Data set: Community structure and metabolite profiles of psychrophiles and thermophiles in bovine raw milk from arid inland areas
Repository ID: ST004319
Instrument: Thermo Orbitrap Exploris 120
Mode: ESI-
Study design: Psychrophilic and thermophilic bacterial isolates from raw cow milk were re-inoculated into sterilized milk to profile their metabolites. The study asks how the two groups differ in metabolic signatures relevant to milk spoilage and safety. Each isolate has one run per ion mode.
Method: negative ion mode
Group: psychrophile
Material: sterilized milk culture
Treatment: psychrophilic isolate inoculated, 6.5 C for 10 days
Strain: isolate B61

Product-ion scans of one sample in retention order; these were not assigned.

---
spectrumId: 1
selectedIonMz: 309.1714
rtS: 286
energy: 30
mass: [99.0094, 244.9424, 246.9562, 262.9505, 264.9666, 272.9725, 279.9541, 280.9547, 290.9821, 291.9875]
h: [3040, 2198, 10000, 5562, 3398, 3445, 9980, 2178, 6807, 2339]

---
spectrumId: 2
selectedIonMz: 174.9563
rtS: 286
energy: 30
mass: [44.9983, 112.0488, 118.9668, 129.0560, 130.0592, 146.9615, 174.9562]
h: [2017, 1068, 847, 412, 1049, 10000, 1003]

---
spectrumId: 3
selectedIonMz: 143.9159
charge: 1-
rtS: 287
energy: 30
mass: [82.1149, 99.9261, 129.9101, 143.9161]
h: [695, 10000, 648, 2732]

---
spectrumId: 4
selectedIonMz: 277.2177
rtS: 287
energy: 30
mass: [56.8960, 66.9884, 68.9868, 127.1131, 134.0374, 277.2198]
h: [2554, 3022, 2629, 3911, 5918, 10000]

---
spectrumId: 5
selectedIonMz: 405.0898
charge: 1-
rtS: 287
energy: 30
mass: [63.1741, 84.7477, 111.7966, 130.8481, 140.0075]
h: [8716, 9590, 9829, 9355, 10000]

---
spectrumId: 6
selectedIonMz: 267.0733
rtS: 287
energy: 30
mass: [95.9348, 117.0137, 259.2519, 267.0723]
h: [9971, 8818, 8032, 10000]

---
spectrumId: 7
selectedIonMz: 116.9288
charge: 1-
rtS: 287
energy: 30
mass: [73.0297, 99.9260, 116.9288]
h: [81, 184, 10000]

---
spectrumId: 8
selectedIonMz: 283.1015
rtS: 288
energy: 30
mass: [150.0876, 185.1624, 283.1018]
h: [679, 681, 10000]

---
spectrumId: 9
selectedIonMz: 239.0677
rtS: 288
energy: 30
mass: [116.9288, 142.9267, 194.9071, 239.0679]
h: [1481, 748, 1677, 10000]

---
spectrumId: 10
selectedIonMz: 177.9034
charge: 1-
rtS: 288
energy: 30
mass: [45.9856, 48.0722, 98.0870, 177.9032]
h: [3394, 3401, 3186, 10000]

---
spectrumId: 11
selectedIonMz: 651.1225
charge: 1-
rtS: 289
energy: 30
mass: [283.7406, 347.0513, 427.0754, 447.0789, 558.1200]
h: [3777, 5186, 4558, 10000, 4905]

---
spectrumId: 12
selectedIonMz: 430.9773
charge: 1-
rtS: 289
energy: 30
mass: [53.9544, 65.9924, 96.0635, 114.8512, 116.9290, 194.9071, 308.9934, 316.8110]
h: [1069, 981, 1259, 1158, 10000, 2979, 1147, 992]

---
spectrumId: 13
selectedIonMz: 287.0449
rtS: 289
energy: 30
mass: [101.1027, 124.1609, 154.9475]
h: [862, 994, 10000]

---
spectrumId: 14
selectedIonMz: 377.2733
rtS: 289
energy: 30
mass: [100.9337, 116.9287, 117.9301, 358.8510]
h: [2061, 10000, 1302, 1505]

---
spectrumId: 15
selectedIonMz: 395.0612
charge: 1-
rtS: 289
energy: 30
mass: [52.6718, 70.4017, 90.7514, 116.9298]
h: [10000, 7852, 8726, 9116]

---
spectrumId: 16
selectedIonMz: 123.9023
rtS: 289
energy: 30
mass: [48.6234, 94.0304, 123.9024]
h: [685, 1053, 10000]

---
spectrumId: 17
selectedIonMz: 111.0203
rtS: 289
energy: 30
mass: [41.9987, 43.0441, 57.0629, 88.0439, 104.9019, 111.0201]
h: [5015, 1609, 1626, 1436, 1674, 10000]

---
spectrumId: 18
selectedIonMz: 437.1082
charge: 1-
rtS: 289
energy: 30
mass: [203.6386, 301.7719, 367.2079, 427.1465]
h: [8071, 10000, 9780, 9785]

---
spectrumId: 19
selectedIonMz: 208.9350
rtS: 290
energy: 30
mass: [76.9706, 140.0279, 151.0816, 191.0570]
h: [10000, 5454, 4824, 8641]

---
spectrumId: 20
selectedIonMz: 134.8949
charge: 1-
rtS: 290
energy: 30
mass: [134.0475, 134.8671, 134.8950, 134.9392, 135.0314, 135.0458]
h: [352, 880, 10000, 65, 115, 87]

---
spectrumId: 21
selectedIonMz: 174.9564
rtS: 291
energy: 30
mass: [44.9983, 86.0334, 112.0489, 116.9292, 118.9662, 130.0232, 130.0595, 146.9615, 174.9562]
h: [2104, 406, 988, 407, 808, 464, 1241, 10000, 939]

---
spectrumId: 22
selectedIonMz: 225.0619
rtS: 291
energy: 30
mass: [142.8409]
h: [10000]

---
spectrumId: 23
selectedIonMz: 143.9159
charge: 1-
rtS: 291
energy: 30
mass: [99.9261, 100.9341, 143.9159]
h: [10000, 853, 2888]

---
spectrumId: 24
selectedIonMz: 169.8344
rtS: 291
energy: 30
mass: [46.0520, 125.0249, 134.8657, 169.8350]
h: [1525, 10000, 4954, 2025]

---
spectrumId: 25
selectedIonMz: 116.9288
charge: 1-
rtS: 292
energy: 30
mass: [73.0297, 99.9261, 116.9289]
h: [93, 173, 10000]

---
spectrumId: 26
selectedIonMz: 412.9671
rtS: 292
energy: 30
mass: [71.3004, 86.3932, 94.3141, 99.9339, 116.9288, 136.6395, 179.2903, 231.6773, 262.2227]
h: [7568, 7383, 8633, 8008, 7930, 7515, 7993, 10000, 7183]

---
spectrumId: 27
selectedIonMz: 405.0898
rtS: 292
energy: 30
mass: [101.6009, 145.2504, 172.2539, 226.9895, 269.0335, 389.0661]
h: [5620, 5229, 4854, 10000, 9282, 4888]

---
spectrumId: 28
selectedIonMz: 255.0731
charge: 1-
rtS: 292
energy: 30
mass: [98.0247]
h: [10000]

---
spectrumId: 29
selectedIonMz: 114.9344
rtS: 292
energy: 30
mass: [45.3933, 50.4468, 53.1287, 59.3266, 64.2789, 71.0139, 75.1706, 114.9344]
h: [357, 322, 359, 385, 379, 632, 367, 10000]

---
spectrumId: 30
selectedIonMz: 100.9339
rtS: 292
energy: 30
mass: [55.0192, 57.0346, 59.0140, 73.0297, 100.9339]
h: [63, 281, 362, 1105, 10000]

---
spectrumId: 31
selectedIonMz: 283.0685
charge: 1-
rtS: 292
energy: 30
mass: [80.9654]
h: [10000]

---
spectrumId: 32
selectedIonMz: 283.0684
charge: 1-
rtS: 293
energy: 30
mass: [80.9653, 223.2080]
h: [10000, 418]

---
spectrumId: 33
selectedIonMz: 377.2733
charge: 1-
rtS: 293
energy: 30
mass: [54.9310, 68.9851, 116.9287, 336.2119, 358.8481]
h: [870, 885, 10000, 1031, 1862]

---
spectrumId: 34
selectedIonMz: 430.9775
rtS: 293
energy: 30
mass: [116.9292, 125.8373, 194.9076]
h: [10000, 3318, 3735]

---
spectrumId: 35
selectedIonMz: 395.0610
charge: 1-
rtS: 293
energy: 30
mass: [67.6952, 74.0637, 89.7154]
h: [8643, 10000, 8599]

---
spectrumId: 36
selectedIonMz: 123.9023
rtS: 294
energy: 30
mass: [94.0302, 123.9024]
h: [1279, 10000]

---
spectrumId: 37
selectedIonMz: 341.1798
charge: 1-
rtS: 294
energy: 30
mass: [84.2796, 99.1712, 146.3110, 180.0639, 341.1801]
h: [1450, 1237, 971, 1333, 10000]

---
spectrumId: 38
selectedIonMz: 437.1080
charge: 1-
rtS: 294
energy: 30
mass: [80.0443, 95.9664, 104.8783, 106.9338, 172.0694, 172.9177, 227.0709, 414.2951]
h: [7783, 8027, 7666, 9551, 8247, 7974, 7607, 10000]

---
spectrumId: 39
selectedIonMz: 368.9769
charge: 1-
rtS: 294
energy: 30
mass: [118.9929, 125.8807, 168.9898, 189.0303, 218.9874, 242.2145]
h: [887, 909, 10000, 952, 2098, 922]

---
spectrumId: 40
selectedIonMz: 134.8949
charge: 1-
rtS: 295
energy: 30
mass: [134.0474, 134.8671, 134.8950, 135.0315, 135.0457]
h: [329, 784, 10000, 128, 89]

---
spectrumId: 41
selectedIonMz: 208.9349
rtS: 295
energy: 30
mass: [53.0863, 56.4517, 63.2230, 73.0830, 115.8368, 151.2191, 194.7938]
h: [9028, 9912, 10000, 8696, 9077, 9131, 9043]

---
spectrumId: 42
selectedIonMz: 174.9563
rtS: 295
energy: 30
mass: [44.9983, 112.0488, 116.9290, 118.9664, 130.0596, 146.9615, 156.9451, 174.9567]
h: [2037, 966, 437, 723, 1124, 10000, 433, 850]

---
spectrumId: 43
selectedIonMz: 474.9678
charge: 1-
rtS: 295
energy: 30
mass: [82.9908, 101.8777, 114.0164, 143.0372, 441.1561, 461.3795]
h: [10000, 9536, 8433, 8472, 9482, 8276]

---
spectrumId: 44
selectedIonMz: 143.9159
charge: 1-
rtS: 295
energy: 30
mass: [99.9260, 100.9341, 143.9160]
h: [10000, 707, 2905]

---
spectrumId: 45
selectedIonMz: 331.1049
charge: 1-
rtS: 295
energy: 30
mass: [80.9657, 148.0400, 227.1299, 249.1322, 272.7709, 331.1063]
h: [7231, 2908, 2656, 5820, 2494, 10000]

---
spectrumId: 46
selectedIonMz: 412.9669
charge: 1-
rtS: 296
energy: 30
mass: [100.9337, 116.9291, 136.9968, 168.9895, 169.9938]
h: [1726, 1288, 1235, 10000, 1260]

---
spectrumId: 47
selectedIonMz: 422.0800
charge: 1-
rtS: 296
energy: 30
mass: [61.9885, 74.9731, 76.1541, 85.2102, 140.3652, 149.0511, 323.6165, 418.6484]
h: [10000, 6753, 7207, 6089, 6128, 5986, 6719, 7461]

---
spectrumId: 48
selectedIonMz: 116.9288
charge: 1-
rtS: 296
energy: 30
mass: [73.0298, 99.9261, 116.9288]
h: [84, 201, 10000]

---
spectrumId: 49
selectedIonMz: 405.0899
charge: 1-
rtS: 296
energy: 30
mass: [63.7281, 92.2381, 110.9993, 226.9868, 269.0347, 369.5586]
h: [4551, 4319, 4453, 10000, 7422, 5410]

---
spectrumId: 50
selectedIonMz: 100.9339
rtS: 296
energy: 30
mass: [57.0347, 59.0139, 73.0297, 100.9339]
h: [322, 350, 903, 10000]

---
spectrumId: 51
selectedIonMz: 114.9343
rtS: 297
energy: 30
mass: [53.4796, 58.4130, 71.0142, 113.1886, 114.9344]
h: [362, 366, 732, 396, 10000]

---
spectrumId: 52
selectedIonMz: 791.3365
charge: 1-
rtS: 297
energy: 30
mass: [85.0298, 103.0405, 328.2367, 431.0364]
h: [6689, 10000, 2263, 2195]

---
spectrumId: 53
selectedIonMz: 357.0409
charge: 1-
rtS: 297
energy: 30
mass: [116.9294, 141.9419, 357.0411]
h: [222, 216, 10000]

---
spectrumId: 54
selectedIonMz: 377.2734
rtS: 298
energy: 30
mass: [116.9288, 189.0418, 333.0822, 358.8489]
h: [10000, 1105, 1704, 1862]

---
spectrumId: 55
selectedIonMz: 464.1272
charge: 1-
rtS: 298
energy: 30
mass: [61.9885, 187.0530, 275.7427, 277.9070, 278.0989, 330.2729]
h: [10000, 3330, 3042, 3530, 3254, 3362]

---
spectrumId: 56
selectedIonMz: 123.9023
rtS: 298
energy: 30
mass: [55.8892, 63.4045, 72.2920, 72.3114, 83.1223, 123.9022]
h: [721, 609, 747, 603, 811, 10000]

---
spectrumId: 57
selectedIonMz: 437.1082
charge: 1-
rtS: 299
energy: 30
mass: [58.7387, 80.4692, 104.6660, 133.1918, 146.1540, 176.1001, 328.6418]
h: [9131, 9243, 9365, 8950, 9385, 8618, 10000]

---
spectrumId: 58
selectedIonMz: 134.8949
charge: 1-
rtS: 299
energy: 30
mass: [134.0476, 134.8671, 134.8950, 134.9393, 135.0314, 135.0455]
h: [356, 892, 10000, 59, 110, 102]

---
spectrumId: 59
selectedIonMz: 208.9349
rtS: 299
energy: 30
mass: [57.9205, 58.3568, 62.5835, 101.3314, 118.6625, 138.6362, 193.9727]
h: [8511, 7588, 6738, 10000, 8882, 8320, 8599]

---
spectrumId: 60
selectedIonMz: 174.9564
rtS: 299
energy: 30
mass: [44.9983, 112.0489, 116.9293, 118.9665, 130.0231, 130.0595, 146.9616, 155.9470, 156.9454, 174.9561]
h: [2083, 1313, 720, 825, 565, 1240, 10000, 481, 503, 834]

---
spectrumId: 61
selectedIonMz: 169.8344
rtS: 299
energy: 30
mass: [43.9481, 100.9023, 125.0247, 134.8659]
h: [1326, 1465, 10000, 4500]

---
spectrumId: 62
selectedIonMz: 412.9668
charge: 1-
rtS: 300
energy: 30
mass: [58.0496, 85.0242, 120.1582, 168.9897, 232.0536]
h: [4026, 3596, 3086, 10000, 3474]

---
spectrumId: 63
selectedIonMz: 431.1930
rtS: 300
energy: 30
mass: [62.2420, 116.9288, 229.2856, 431.1960]
h: [2196, 3894, 2183, 10000]

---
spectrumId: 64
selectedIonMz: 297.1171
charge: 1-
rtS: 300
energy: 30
mass: [62.9642, 80.9904, 91.0297, 224.2632, 297.1179]
h: [2527, 1232, 1167, 1295, 10000]

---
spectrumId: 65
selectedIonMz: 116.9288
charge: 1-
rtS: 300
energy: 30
mass: [73.0298, 99.9260, 116.9289]
h: [95, 197, 10000]

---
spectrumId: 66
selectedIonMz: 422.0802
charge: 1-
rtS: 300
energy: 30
mass: [61.9885, 81.1042, 134.1289, 258.0981, 396.9690]
h: [10000, 4377, 4937, 4829, 5029]

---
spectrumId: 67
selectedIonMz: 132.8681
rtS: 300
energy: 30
mass: [44.3718, 50.2299, 52.4511, 57.2333, 59.1740, 115.9207, 132.8681]
h: [1057, 1142, 1223, 1038, 1093, 2444, 10000]

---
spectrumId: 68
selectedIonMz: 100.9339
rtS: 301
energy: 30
mass: [55.0190, 57.0347, 59.0139, 73.0297, 100.9339]
h: [56, 201, 290, 876, 10000]

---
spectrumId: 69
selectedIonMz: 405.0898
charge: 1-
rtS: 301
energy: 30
mass: [226.9879, 269.0348, 300.0540, 355.1136]
h: [10000, 9922, 3918, 3435]

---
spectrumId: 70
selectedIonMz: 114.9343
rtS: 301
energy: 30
mass: [47.2143, 71.0139, 87.6553, 114.9344]
h: [375, 629, 422, 10000]

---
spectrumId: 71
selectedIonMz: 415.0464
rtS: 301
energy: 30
mass: [96.1928, 114.6276, 135.9938, 174.5598, 183.5310, 283.3063, 415.0451]
h: [1814, 1869, 1724, 1959, 1864, 1832, 10000]

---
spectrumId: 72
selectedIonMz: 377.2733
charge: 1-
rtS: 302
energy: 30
mass: [116.9290, 125.1367, 130.8625, 256.7130, 358.8471]
h: [10000, 1608, 1578, 1342, 2817]

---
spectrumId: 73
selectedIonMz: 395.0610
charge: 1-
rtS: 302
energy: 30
mass: [116.9294, 177.0446, 213.9432, 316.2138]
h: [10000, 8662, 8828, 9321]

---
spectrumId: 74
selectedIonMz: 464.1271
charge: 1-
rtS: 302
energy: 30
mass: [53.6895, 61.9886, 64.7100, 74.0098, 96.7490, 200.4286, 407.9937]
h: [4453, 10000, 4436, 4512, 4297, 4153, 4692]

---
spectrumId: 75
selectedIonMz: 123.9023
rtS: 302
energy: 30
mass: [91.4371, 93.1121, 123.9024]
h: [650, 499, 10000]

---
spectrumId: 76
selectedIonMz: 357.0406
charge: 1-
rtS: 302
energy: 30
mass: [135.0832, 146.9307, 201.1877, 237.8891, 357.0423]
h: [1580, 1550, 1565, 1675, 10000]

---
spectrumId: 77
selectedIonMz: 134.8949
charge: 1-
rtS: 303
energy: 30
mass: [134.0475, 134.8669, 134.8950, 134.9222, 134.9393, 135.0315, 135.0455]
h: [300, 940, 10000, 65, 61, 133, 103]

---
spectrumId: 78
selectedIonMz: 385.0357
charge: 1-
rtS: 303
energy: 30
mass: [81.9217, 329.2968, 385.0372]
h: [1230, 1092, 10000]

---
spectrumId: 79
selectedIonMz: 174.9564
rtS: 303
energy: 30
mass: [44.9983, 85.0299, 112.0488, 116.9288, 118.9661, 129.0561, 130.0595, 146.9615, 156.9451, 174.9564]
h: [2129, 440, 1025, 543, 829, 442, 1293, 10000, 587, 964]

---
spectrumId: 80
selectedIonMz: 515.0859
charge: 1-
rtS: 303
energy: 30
mass: [226.0760, 299.7486, 347.0119, 461.0949]
h: [1830, 1443, 10000, 1506]

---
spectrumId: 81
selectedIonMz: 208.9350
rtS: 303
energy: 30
mass: [47.5260, 56.1462, 70.6166, 72.4868, 79.7317, 119.7352, 175.1608]
h: [8931, 8188, 8540, 10000, 9419, 9585, 9048]

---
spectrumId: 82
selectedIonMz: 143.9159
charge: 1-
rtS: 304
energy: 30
mass: [99.9260, 100.9340, 143.9160]
h: [10000, 1259, 2930]

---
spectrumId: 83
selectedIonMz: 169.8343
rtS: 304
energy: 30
mass: [111.0427, 125.0247, 132.8684, 134.8661, 169.8344]
h: [1182, 10000, 2649, 5356, 2228]

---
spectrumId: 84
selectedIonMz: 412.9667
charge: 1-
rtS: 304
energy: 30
mass: [60.7313, 63.6518, 66.0933, 196.9311, 237.0938]
h: [8203, 8428, 7983, 9468, 10000]

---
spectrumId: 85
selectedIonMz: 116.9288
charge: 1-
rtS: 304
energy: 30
mass: [73.0298, 99.9260, 116.9288]
h: [75, 188, 10000]

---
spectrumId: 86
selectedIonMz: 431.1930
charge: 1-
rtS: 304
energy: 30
mass: [116.9286, 178.9098, 187.1701, 238.0389, 431.1950]
h: [3257, 2153, 1887, 1864, 10000]

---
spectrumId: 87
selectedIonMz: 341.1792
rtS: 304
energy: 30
mass: [60.9724, 116.9289, 125.8386, 197.0648, 223.7803, 341.1804]
h: [1161, 2113, 1148, 1284, 1527, 10000]

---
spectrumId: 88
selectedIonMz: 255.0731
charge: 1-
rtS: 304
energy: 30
mass: [101.9350, 227.3357]
h: [9042, 10000]

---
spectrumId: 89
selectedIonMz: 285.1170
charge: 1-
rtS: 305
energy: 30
mass: [69.0388, 80.1042, 92.0723, 285.1173]
h: [206, 237, 209, 10000]

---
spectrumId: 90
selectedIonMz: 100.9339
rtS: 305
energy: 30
mass: [57.0347, 59.0139, 73.0297, 100.9339]
h: [186, 237, 721, 10000]

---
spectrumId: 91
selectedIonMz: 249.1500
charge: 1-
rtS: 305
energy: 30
mass: [196.1023, 249.1506]
h: [663, 10000]

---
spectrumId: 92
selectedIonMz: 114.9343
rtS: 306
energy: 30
mass: [44.5555, 97.9320, 114.9344]
h: [379, 443, 10000]

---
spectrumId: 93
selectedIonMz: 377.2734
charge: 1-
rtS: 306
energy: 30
mass: [112.1023, 116.9289, 117.9286, 238.1446, 333.0788, 358.8549]
h: [1198, 10000, 1313, 1278, 1526, 1454]

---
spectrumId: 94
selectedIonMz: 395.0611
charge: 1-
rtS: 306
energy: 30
mass: [52.0392, 61.8281, 116.9286, 142.1813]
h: [9355, 9160, 10000, 8311]

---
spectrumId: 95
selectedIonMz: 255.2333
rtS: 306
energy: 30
mass: [149.1611, 255.2321]
h: [1378, 10000]

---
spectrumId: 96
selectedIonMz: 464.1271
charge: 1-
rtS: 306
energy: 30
mass: [61.9884, 63.2474, 152.5643, 188.5951]
h: [10000, 1819, 2047, 1913]

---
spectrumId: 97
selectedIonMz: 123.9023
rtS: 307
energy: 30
mass: [45.9386, 76.9072, 94.0301, 123.9024]
h: [591, 500, 550, 10000]

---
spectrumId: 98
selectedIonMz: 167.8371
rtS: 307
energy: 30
mass: [49.9189, 51.6568, 69.8676, 77.6194, 83.4662, 124.3877, 132.8683, 167.8365]
h: [2629, 3279, 2954, 3320, 2827, 3159, 10000, 5166]

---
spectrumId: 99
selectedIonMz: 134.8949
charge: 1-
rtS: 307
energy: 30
mass: [134.0476, 134.8669, 134.8950, 134.9223, 134.9392, 135.0313, 135.0456]
h: [291, 899, 10000, 75, 75, 98, 86]

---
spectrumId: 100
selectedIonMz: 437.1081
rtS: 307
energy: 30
mass: [195.9804, 200.1673, 226.2600, 323.0939, 337.1097, 353.1043, 379.1186, 394.1384, 407.1877, 420.1378]
h: [1851, 1719, 1669, 2109, 2076, 2859, 10000, 3159, 5342, 2080]
